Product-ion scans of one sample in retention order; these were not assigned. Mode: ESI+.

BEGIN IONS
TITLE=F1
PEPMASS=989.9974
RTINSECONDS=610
161.082 9
171.138 33
189.149 19
253.109 6
271.118 30
272.122 5
281.175 6
285.133 5
303.143 7
321.154 100
322.158 16
349.222 31
350.226 6
829.442 6
END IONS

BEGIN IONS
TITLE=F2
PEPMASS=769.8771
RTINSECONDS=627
211.169 27
219.210 50
225.185 19
237.221 100
238.226 21
255.232 58
293.249 25
311.258 61
312.260 17
329.267 63
465.394 27
547.470 24
565.481 35
583.493 18
END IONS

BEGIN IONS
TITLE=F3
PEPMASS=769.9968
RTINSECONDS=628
211.170 17
219.211 56
225.186 15
237.221 100
238.224 19
255.231 63
293.247 25
311.258 64
329.269 37
330.271 18
465.394 29
479.409 19
547.470 15
565.480 26
END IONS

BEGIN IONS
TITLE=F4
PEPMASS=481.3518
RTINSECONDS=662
319.093 100
320.096 19
321.089 11
END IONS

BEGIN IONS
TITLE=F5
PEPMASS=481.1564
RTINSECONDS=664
319.093 100
320.097 26
321.089 11
376.114 5
END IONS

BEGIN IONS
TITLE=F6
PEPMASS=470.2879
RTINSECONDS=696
319.229 3
321.086 3
322.090 5
341.209 8
342.213 3
448.306 24
449.305 8
450.313 4
465.163 8
466.165 4
470.287 100
END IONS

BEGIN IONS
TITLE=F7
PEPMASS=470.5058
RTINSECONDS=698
284.164 14
341.209 41
448.306 100
449.309 29
465.161 13
END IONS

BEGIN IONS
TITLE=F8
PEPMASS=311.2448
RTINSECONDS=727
208.984 13
209.991 14
210.999 6
222.999 12
237.014 6
251.032 8
265.083 5
293.078 100
294.079 13
295.074 6
END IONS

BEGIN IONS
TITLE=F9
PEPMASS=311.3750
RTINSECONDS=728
208.984 9
209.991 12
210.999 5
222.999 13
237.015 6
251.031 8
265.082 4
293.078 100
294.081 16
295.074 7
END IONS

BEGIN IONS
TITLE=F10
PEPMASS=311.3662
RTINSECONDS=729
208.984 9
209.992 12
210.999 7
222.999 15
237.015 8
251.031 7
265.082 5
293.078 100
294.080 15
295.074 9
END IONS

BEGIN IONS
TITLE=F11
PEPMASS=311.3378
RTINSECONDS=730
208.984 10
209.991 14
211.000 5
222.999 13
237.015 7
251.032 8
293.078 100
294.081 16
295.074 7
END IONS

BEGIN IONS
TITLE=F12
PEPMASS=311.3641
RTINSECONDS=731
208.984 9
209.992 11
210.999 8
223.000 13
237.014 7
251.031 6
265.082 5
293.078 100
294.081 12
295.074 8
END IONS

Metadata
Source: Sorangium cellulosum
Mass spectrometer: maXis 4G
This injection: extract: culture extract; strain: So ce38; method: SPL-MS2; medium: M medium
Study: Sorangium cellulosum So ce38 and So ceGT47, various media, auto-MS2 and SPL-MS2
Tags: myxobacteria, Sorangium cellulosum, SPL-MS2
